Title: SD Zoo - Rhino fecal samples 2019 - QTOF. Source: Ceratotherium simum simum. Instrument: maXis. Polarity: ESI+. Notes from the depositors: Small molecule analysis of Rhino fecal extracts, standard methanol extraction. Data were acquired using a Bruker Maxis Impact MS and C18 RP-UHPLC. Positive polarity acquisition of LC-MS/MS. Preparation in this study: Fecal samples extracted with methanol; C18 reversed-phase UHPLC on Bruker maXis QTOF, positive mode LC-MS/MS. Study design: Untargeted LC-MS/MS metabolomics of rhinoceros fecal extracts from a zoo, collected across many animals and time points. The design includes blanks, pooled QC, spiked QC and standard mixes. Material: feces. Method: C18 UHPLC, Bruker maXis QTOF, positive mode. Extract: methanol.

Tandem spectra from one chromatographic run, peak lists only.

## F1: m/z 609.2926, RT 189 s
mz: 122.0586, int: 12
mz: 124.0759, int: 15
mz: 140.0704, int: 66
mz: 141.0733, int: 10
mz: 142.0859, int: 51
mz: 147.0423, int: 9
mz: 148.0752, int: 100
mz: 154.0876, int: 9
mz: 164.0700, int: 43
mz: 182.0819, int: 76
mz: 183.0821, int: 9
mz: 287.1398, int: 98
mz: 288.1447, int: 17
mz: 321.1470, int: 9

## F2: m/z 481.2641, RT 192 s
mz: 95.0507, int: 5
mz: 123.0392, int: 6
mz: 130.0871, int: 5
mz: 156.0762, int: 10
mz: 162.0537, int: 5
mz: 233.0741, int: 10
mz: 267.1216, int: 7
mz: 323.1554, int: 6
mz: 464.2651, int: 13
mz: 478.2320, int: 6
mz: 479.2534, int: 6
mz: 481.2611, int: 100

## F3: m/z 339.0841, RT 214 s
mz: 124.0766, int: 15
mz: 136.0749, int: 54
mz: 137.0784, int: 9
mz: 148.0759, int: 15
mz: 157.1046, int: 7
mz: 164.0446, int: 10
mz: 164.0707, int: 100
mz: 165.0748, int: 19
mz: 166.0867, int: 11
mz: 176.0718, int: 7
mz: 182.0815, int: 22
mz: 261.0426, int: 7
mz: 337.1570, int: 16
mz: 337.2104, int: 11

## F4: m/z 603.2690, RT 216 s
mz: 227.0595, int: 23
mz: 245.0703, int: 39
mz: 246.0727, int: 4
mz: 263.0808, int: 54
mz: 264.0858, int: 5
mz: 281.0899, int: 4
mz: 415.1640, int: 100
mz: 416.1680, int: 24
mz: 417.1713, int: 5
mz: 419.1650, int: 2
mz: 433.1753, int: 4

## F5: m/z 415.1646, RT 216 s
mz: 153.0233, int: 4
mz: 171.0353, int: 5
mz: 209.0488, int: 16
mz: 210.0564, int: 4
mz: 227.0596, int: 64
mz: 228.0621, int: 5
mz: 245.0699, int: 100
mz: 246.0735, int: 8
mz: 247.0741, int: 6
mz: 263.0810, int: 75
mz: 264.0813, int: 6
mz: 281.0910, int: 4
mz: 413.2499, int: 5
mz: 415.1663, int: 4

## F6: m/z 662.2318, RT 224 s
mz: 249.0922, int: 4
mz: 253.0860, int: 3
mz: 267.1020, int: 22
mz: 268.1059, int: 3
mz: 277.0859, int: 2
mz: 285.1128, int: 3
mz: 295.0971, int: 100
mz: 296.1004, int: 20
mz: 297.1029, int: 3
mz: 313.1073, int: 10

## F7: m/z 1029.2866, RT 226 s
mz: 353.0994, int: 3
mz: 369.0676, int: 35
mz: 370.0666, int: 14
mz: 375.0841, int: 5
mz: 387.0755, int: 97
mz: 388.0796, int: 22
mz: 389.0682, int: 4
mz: 391.0727, int: 3
mz: 699.0504, int: 3
mz: 699.1757, int: 100
mz: 700.1781, int: 37
mz: 701.1779, int: 13
mz: 702.1857, int: 4
mz: 703.1686, int: 3

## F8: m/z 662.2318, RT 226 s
mz: 249.0920, int: 3
mz: 253.0872, int: 2
mz: 267.1019, int: 23
mz: 268.1057, int: 5
mz: 285.1138, int: 3
mz: 295.0971, int: 100
mz: 296.1002, int: 21
mz: 297.1024, int: 3
mz: 313.1061, int: 12
mz: 353.1008, int: 3

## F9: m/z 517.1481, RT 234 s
mz: 110.0722, int: 4
mz: 133.0629, int: 5
mz: 151.0724, int: 4
mz: 201.0887, int: 5
mz: 206.0781, int: 4
mz: 213.0921, int: 12
mz: 214.0944, int: 4
mz: 241.0882, int: 4
mz: 313.1207, int: 5
mz: 333.0607, int: 15
mz: 387.3740, int: 5
mz: 473.1539, int: 10
mz: 474.1666, int: 5
mz: 517.1475, int: 100

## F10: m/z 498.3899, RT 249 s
mz: 114.0907, int: 6
mz: 140.1433, int: 9
mz: 177.0529, int: 6
mz: 199.1815, int: 11
mz: 216.2047, int: 6
mz: 237.0985, int: 7
mz: 267.1230, int: 7
mz: 279.1035, int: 5
mz: 313.1160, int: 5
mz: 325.1111, int: 7
mz: 439.3496, int: 10
mz: 482.3866, int: 5
mz: 496.2957, int: 5
mz: 498.3886, int: 100

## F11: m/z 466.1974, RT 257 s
mz: 177.0931, int: 6
mz: 244.1192, int: 22
mz: 245.1284, int: 16
mz: 257.1292, int: 23
mz: 273.0409, int: 10
mz: 286.1280, int: 16
mz: 287.1376, int: 16
mz: 303.1313, int: 7
mz: 304.1452, int: 11
mz: 363.1483, int: 7
mz: 364.2497, int: 10
mz: 463.2271, int: 8
mz: 463.2918, int: 7
mz: 464.3029, int: 100

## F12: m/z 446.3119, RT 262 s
mz: 101.0613, int: 7
mz: 119.0847, int: 9
mz: 136.0607, int: 13
mz: 142.0865, int: 34
mz: 147.1195, int: 7
mz: 160.0976, int: 100
mz: 161.0986, int: 7
mz: 175.0755, int: 8
mz: 273.1739, int: 6
mz: 314.1931, int: 8
mz: 332.2025, int: 16
mz: 387.1753, int: 6
mz: 402.2760, int: 6
mz: 443.3766, int: 6

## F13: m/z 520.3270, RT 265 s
mz: 109.1010, int: 5
mz: 114.0921, int: 9
mz: 121.1029, int: 6
mz: 137.0618, int: 4
mz: 199.1826, int: 5
mz: 271.0689, int: 4
mz: 291.1151, int: 5
mz: 295.1512, int: 5
mz: 296.1306, int: 5
mz: 307.1549, int: 7
mz: 420.2780, int: 6
mz: 503.3110, int: 5
mz: 518.3246, int: 11
mz: 520.3262, int: 100

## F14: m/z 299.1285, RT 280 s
mz: 107.0490, int: 40
mz: 144.0574, int: 4
mz: 145.0645, int: 6
mz: 159.0816, int: 13
mz: 181.0653, int: 4
mz: 183.0815, int: 7
mz: 194.0711, int: 6
mz: 195.0812, int: 19
mz: 197.0621, int: 10
mz: 211.0754, int: 22
mz: 212.0831, int: 100
mz: 213.0883, int: 10
mz: 225.0905, int: 7
mz: 253.1252, int: 6

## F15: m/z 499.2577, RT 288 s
mz: 231.0927, int: 3
mz: 251.0944, int: 8
mz: 257.1053, int: 3
mz: 267.1194, int: 4
mz: 269.1062, int: 40
mz: 270.1104, int: 7
mz: 271.1098, int: 2
mz: 287.1174, int: 66
mz: 288.1196, int: 9
mz: 305.1280, int: 100
mz: 306.1308, int: 15
mz: 307.1268, int: 3
mz: 323.1391, int: 7
mz: 499.2581, int: 13

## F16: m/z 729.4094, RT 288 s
mz: 269.1058, int: 12
mz: 287.1167, int: 14
mz: 288.1199, int: 3
mz: 305.1281, int: 46
mz: 306.1313, int: 7
mz: 323.1381, int: 4
mz: 499.2592, int: 100
mz: 500.2636, int: 29
mz: 501.2670, int: 5
mz: 517.2696, int: 3

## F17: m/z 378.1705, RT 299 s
mz: 130.0654, int: 100
mz: 131.0701, int: 12
mz: 142.0661, int: 4
mz: 145.1023, int: 4
mz: 147.0767, int: 4
mz: 170.0625, int: 7
mz: 171.0788, int: 14
mz: 199.0737, int: 6

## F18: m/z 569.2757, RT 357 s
mz: 93.0673, int: 7
mz: 123.0428, int: 8
mz: 139.0071, int: 9
mz: 161.0950, int: 9
mz: 181.0845, int: 6
mz: 197.0836, int: 8
mz: 237.0676, int: 6
mz: 237.1174, int: 6
mz: 273.1588, int: 14
mz: 311.1833, int: 6
mz: 551.3356, int: 7
mz: 555.2595, int: 6
mz: 567.2686, int: 15
mz: 569.2773, int: 100

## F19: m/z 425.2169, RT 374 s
mz: 84.0803, int: 5
mz: 95.0855, int: 4
mz: 98.9834, int: 5
mz: 119.0883, int: 5
mz: 161.1365, int: 5
mz: 209.0794, int: 4
mz: 214.1831, int: 5
mz: 237.1080, int: 6
mz: 252.2700, int: 100
mz: 253.2711, int: 17
mz: 270.2786, int: 27
mz: 271.2819, int: 8
mz: 350.2473, int: 11
mz: 406.2877, int: 5

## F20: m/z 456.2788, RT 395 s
mz: 98.9828, int: 26
mz: 107.0845, int: 6
mz: 123.0414, int: 5
mz: 145.1011, int: 6
mz: 149.0982, int: 6
mz: 155.0102, int: 100
mz: 156.0155, int: 8
mz: 157.1028, int: 6
mz: 159.1128, int: 5
mz: 179.0675, int: 5
mz: 195.1009, int: 8
mz: 209.0750, int: 6
mz: 235.1322, int: 6
mz: 237.1109, int: 6

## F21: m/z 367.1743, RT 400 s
mz: 107.0847, int: 6
mz: 121.1004, int: 5
mz: 165.0913, int: 5
mz: 177.0895, int: 5
mz: 179.0674, int: 8
mz: 181.0842, int: 11
mz: 237.1075, int: 9
mz: 295.1557, int: 6
mz: 347.2597, int: 28
mz: 348.2604, int: 14
mz: 365.1494, int: 6
mz: 365.2666, int: 100

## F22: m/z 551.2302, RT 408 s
mz: 173.0962, int: 3
mz: 181.0829, int: 4
mz: 309.1711, int: 4
mz: 463.2012, int: 3
mz: 479.2421, int: 5
mz: 492.2106, int: 3
mz: 507.2419, int: 4
mz: 521.2571, int: 7
mz: 522.2579, int: 3
mz: 523.2338, int: 4
mz: 523.2679, int: 7
mz: 524.2347, int: 4
mz: 549.3771, int: 4
mz: 551.2286, int: 100

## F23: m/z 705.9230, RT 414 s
mz: 89.0575, int: 5
mz: 114.1534, int: 6
mz: 122.0684, int: 3
mz: 133.0836, int: 4
mz: 179.0707, int: 3
mz: 181.0819, int: 5
mz: 253.1160, int: 3
mz: 291.2355, int: 3
mz: 313.1576, int: 4
mz: 341.1994, int: 4
mz: 379.1411, int: 4
mz: 662.3834, int: 4
mz: 703.4491, int: 4
mz: 705.9222, int: 100

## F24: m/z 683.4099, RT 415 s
mz: 102.0693, int: 4
mz: 123.0408, int: 4
mz: 137.0550, int: 4
mz: 137.0953, int: 4
mz: 181.0846, int: 4
mz: 193.0854, int: 7
mz: 237.1108, int: 4
mz: 291.2345, int: 4
mz: 295.1558, int: 4
mz: 323.1431, int: 4
mz: 329.1743, int: 4
mz: 639.3837, int: 4
mz: 680.4556, int: 6
mz: 683.4086, int: 100

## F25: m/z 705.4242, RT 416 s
mz: 99.0442, int: 5
mz: 123.0430, int: 4
mz: 133.0852, int: 7
mz: 137.0567, int: 4
mz: 363.2159, int: 4
mz: 407.2046, int: 4
mz: 407.2348, int: 5
mz: 703.4585, int: 5
mz: 705.4187, int: 100

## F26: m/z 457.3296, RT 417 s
mz: 109.1020, int: 5
mz: 123.0414, int: 7
mz: 123.0805, int: 7
mz: 135.1133, int: 6
mz: 149.0989, int: 6
mz: 151.0735, int: 5
mz: 161.1339, int: 5
mz: 237.1122, int: 6
mz: 267.1223, int: 5
mz: 269.1353, int: 4
mz: 340.2198, int: 5
mz: 341.2104, int: 7
mz: 455.3141, int: 11
mz: 457.3284, int: 100

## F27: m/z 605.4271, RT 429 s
mz: 123.0415, int: 8
mz: 139.1182, int: 5
mz: 211.0565, int: 5
mz: 237.1142, int: 7
mz: 321.2423, int: 5
mz: 322.2463, int: 6
mz: 355.2291, int: 8
mz: 361.1649, int: 5
mz: 603.3193, int: 5
mz: 605.4208, int: 100

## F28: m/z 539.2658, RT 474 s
mz: 123.0423, int: 1
mz: 237.1104, int: 2
mz: 282.2819, int: 1
mz: 436.2605, int: 1
mz: 451.2252, int: 1
mz: 466.2437, int: 1
mz: 480.2541, int: 4
mz: 481.2620, int: 1
mz: 495.2789, int: 1
mz: 496.2788, int: 1
mz: 521.2610, int: 1
mz: 537.2486, int: 1
mz: 537.3958, int: 1
mz: 539.2660, int: 100

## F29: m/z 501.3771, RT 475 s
mz: 123.0375, int: 4
mz: 135.1161, int: 4
mz: 137.0546, int: 7
mz: 153.0861, int: 3
mz: 164.9232, int: 4
mz: 179.0712, int: 6
mz: 193.0860, int: 3
mz: 195.1029, int: 7
mz: 237.1108, int: 11
mz: 309.1690, int: 3
mz: 499.3383, int: 5
mz: 501.3775, int: 100

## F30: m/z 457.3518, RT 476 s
mz: 109.1019, int: 6
mz: 123.0430, int: 11
mz: 133.0986, int: 5
mz: 137.0571, int: 6
mz: 137.0993, int: 5
mz: 209.0778, int: 14
mz: 211.0968, int: 6
mz: 237.1134, int: 9
mz: 267.1180, int: 7
mz: 295.1563, int: 8
mz: 325.1593, int: 5
mz: 457.3507, int: 100

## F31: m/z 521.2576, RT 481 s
mz: 123.0405, int: 1
mz: 251.1304, int: 1
mz: 434.2470, int: 2
mz: 447.2177, int: 1
mz: 449.2733, int: 3
mz: 462.2419, int: 4
mz: 463.2499, int: 3
mz: 493.2659, int: 2
mz: 494.2608, int: 2
mz: 495.2683, int: 1
mz: 506.2272, int: 1
mz: 519.2606, int: 36
mz: 519.3694, int: 1
mz: 521.2559, int: 100

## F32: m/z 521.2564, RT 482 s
mz: 433.1989, int: 1
mz: 433.2425, int: 1
mz: 434.2447, int: 1
mz: 447.2166, int: 1
mz: 449.2662, int: 2
mz: 450.2796, int: 1
mz: 461.2307, int: 1
mz: 462.2423, int: 5
mz: 463.2460, int: 1
mz: 493.2595, int: 4
mz: 494.2628, int: 1
mz: 506.2318, int: 2
mz: 519.2626, int: 14
mz: 521.2552, int: 100

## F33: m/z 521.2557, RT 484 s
mz: 237.1065, int: 1
mz: 433.2110, int: 1
mz: 434.2444, int: 1
mz: 448.2236, int: 1
mz: 449.2725, int: 4
mz: 461.2386, int: 1
mz: 462.2437, int: 7
mz: 463.2505, int: 2
mz: 478.2369, int: 2
mz: 493.2573, int: 3
mz: 494.2582, int: 1
mz: 506.2298, int: 1
mz: 519.2614, int: 14
mz: 521.2571, int: 100

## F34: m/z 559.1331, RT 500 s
mz: 123.0427, int: 19
mz: 165.0916, int: 6
mz: 181.0837, int: 8
mz: 195.1017, int: 8
mz: 223.0912, int: 8
mz: 225.0427, int: 6
mz: 237.1081, int: 12
mz: 251.1233, int: 6
mz: 253.1416, int: 10
mz: 295.1470, int: 7
mz: 301.2044, int: 7
mz: 557.2633, int: 8
mz: 557.3834, int: 7
mz: 559.1326, int: 100

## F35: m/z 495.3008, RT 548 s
mz: 123.0410, int: 15
mz: 177.0894, int: 6
mz: 179.0692, int: 8
mz: 193.0841, int: 14
mz: 195.1012, int: 6
mz: 197.0759, int: 8
mz: 209.0771, int: 8
mz: 235.1301, int: 11
mz: 237.1125, int: 11
mz: 251.1271, int: 15
mz: 267.1192, int: 6
mz: 323.1464, int: 8
mz: 493.3044, int: 6
mz: 495.2982, int: 100

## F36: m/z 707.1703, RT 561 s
mz: 123.0416, int: 9
mz: 132.9894, int: 4
mz: 137.0593, int: 4
mz: 181.0880, int: 4
mz: 195.0974, int: 5
mz: 197.0751, int: 4
mz: 221.1147, int: 5
mz: 237.1125, int: 4
mz: 251.1309, int: 3
mz: 271.1196, int: 5
mz: 357.0722, int: 4
mz: 421.2213, int: 4
mz: 705.3673, int: 3
mz: 707.1680, int: 100

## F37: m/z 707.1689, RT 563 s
mz: 123.0405, int: 3
mz: 137.0595, int: 2
mz: 195.0986, int: 2
mz: 197.0784, int: 2
mz: 237.1145, int: 2
mz: 251.1304, int: 2
mz: 299.0617, int: 2
mz: 325.1660, int: 2
mz: 355.0782, int: 2
mz: 356.0726, int: 2
mz: 357.0702, int: 3
mz: 360.0341, int: 2
mz: 361.0218, int: 3
mz: 707.1708, int: 100

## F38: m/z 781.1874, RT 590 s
mz: 123.0415, int: 4
mz: 181.0834, int: 3
mz: 197.0802, int: 3
mz: 209.0795, int: 3
mz: 221.1125, int: 3
mz: 223.0664, int: 4
mz: 271.1128, int: 3
mz: 285.0085, int: 3
mz: 295.1502, int: 3
mz: 355.0728, int: 5
mz: 356.0735, int: 6
mz: 357.0702, int: 4
mz: 381.1851, int: 3
mz: 781.1871, int: 100

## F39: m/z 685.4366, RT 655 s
mz: 123.0413, int: 2
mz: 137.0580, int: 2
mz: 181.0839, int: 3
mz: 193.0832, int: 2
mz: 195.1002, int: 2
mz: 197.0771, int: 2
mz: 209.0806, int: 3
mz: 223.0919, int: 2
mz: 226.9520, int: 2
mz: 237.1115, int: 3
mz: 267.1216, int: 3
mz: 311.1490, int: 3
mz: 323.1458, int: 2
mz: 685.4382, int: 100

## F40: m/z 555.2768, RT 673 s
mz: 123.0416, int: 63
mz: 177.0879, int: 27
mz: 181.0838, int: 44
mz: 193.0860, int: 33
mz: 195.0995, int: 45
mz: 197.0788, int: 45
mz: 235.1314, int: 25
mz: 237.1112, int: 100
mz: 251.1264, int: 48
mz: 253.1038, int: 35
mz: 295.1539, int: 58
mz: 311.1454, int: 34
mz: 552.6388, int: 32
mz: 553.2673, int: 26

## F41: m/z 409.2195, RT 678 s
mz: 123.0426, int: 36
mz: 179.0676, int: 72
mz: 179.1046, int: 17
mz: 181.0856, int: 20
mz: 193.0848, int: 22
mz: 195.0992, int: 36
mz: 221.1161, int: 24
mz: 223.0946, int: 42
mz: 237.1103, int: 100
mz: 238.1133, int: 18
mz: 349.1949, int: 22
mz: 351.1778, int: 32
mz: 407.2055, int: 24
mz: 409.2155, int: 38

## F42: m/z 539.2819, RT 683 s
mz: 123.0423, int: 10
mz: 137.0564, int: 8
mz: 181.0838, int: 12
mz: 195.0992, int: 10
mz: 223.0952, int: 10
mz: 237.1108, int: 24
mz: 251.1267, int: 8
mz: 281.2943, int: 15
mz: 282.2797, int: 100
mz: 283.2816, int: 20
mz: 295.1505, int: 15
mz: 299.3081, int: 18
mz: 537.2628, int: 9
mz: 539.2848, int: 9

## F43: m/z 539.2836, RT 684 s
mz: 123.0423, int: 22
mz: 181.0829, int: 17
mz: 195.0997, int: 14
mz: 209.0792, int: 11
mz: 223.0933, int: 14
mz: 235.1323, int: 11
mz: 237.1092, int: 32
mz: 251.1251, int: 10
mz: 281.2937, int: 19
mz: 282.2791, int: 100
mz: 283.2825, int: 14
mz: 295.1515, int: 16
mz: 299.3055, int: 19
mz: 537.2592, int: 14

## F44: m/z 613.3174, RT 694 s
mz: 123.0407, int: 100
mz: 137.0568, int: 78
mz: 181.0848, int: 60
mz: 193.0834, int: 50
mz: 195.0974, int: 64
mz: 197.0782, int: 56
mz: 209.0768, int: 44
mz: 235.1299, int: 53
mz: 237.1120, int: 61
mz: 295.1509, int: 53
mz: 311.1469, int: 55
mz: 323.1483, int: 62
mz: 325.1661, int: 44
mz: 611.3420, int: 45

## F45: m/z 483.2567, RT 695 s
mz: 123.0434, int: 52
mz: 179.0679, int: 35
mz: 181.0846, int: 45
mz: 193.0842, int: 23
mz: 195.0996, int: 35
mz: 197.0763, int: 25
mz: 223.0943, int: 28
mz: 237.1109, int: 100
mz: 251.1275, int: 24
mz: 293.1351, int: 26
mz: 295.1515, int: 53
mz: 351.1771, int: 31
mz: 481.2741, int: 25
mz: 483.2560, int: 33

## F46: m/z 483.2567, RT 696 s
mz: 123.0415, int: 63
mz: 177.0884, int: 26
mz: 179.0691, int: 26
mz: 181.0822, int: 37
mz: 193.0872, int: 28
mz: 195.0987, int: 46
mz: 209.0784, int: 41
mz: 235.1321, int: 32
mz: 237.1107, int: 100
mz: 251.1261, int: 25
mz: 295.1498, int: 61
mz: 351.1805, int: 28
mz: 481.2401, int: 47
mz: 481.2804, int: 37
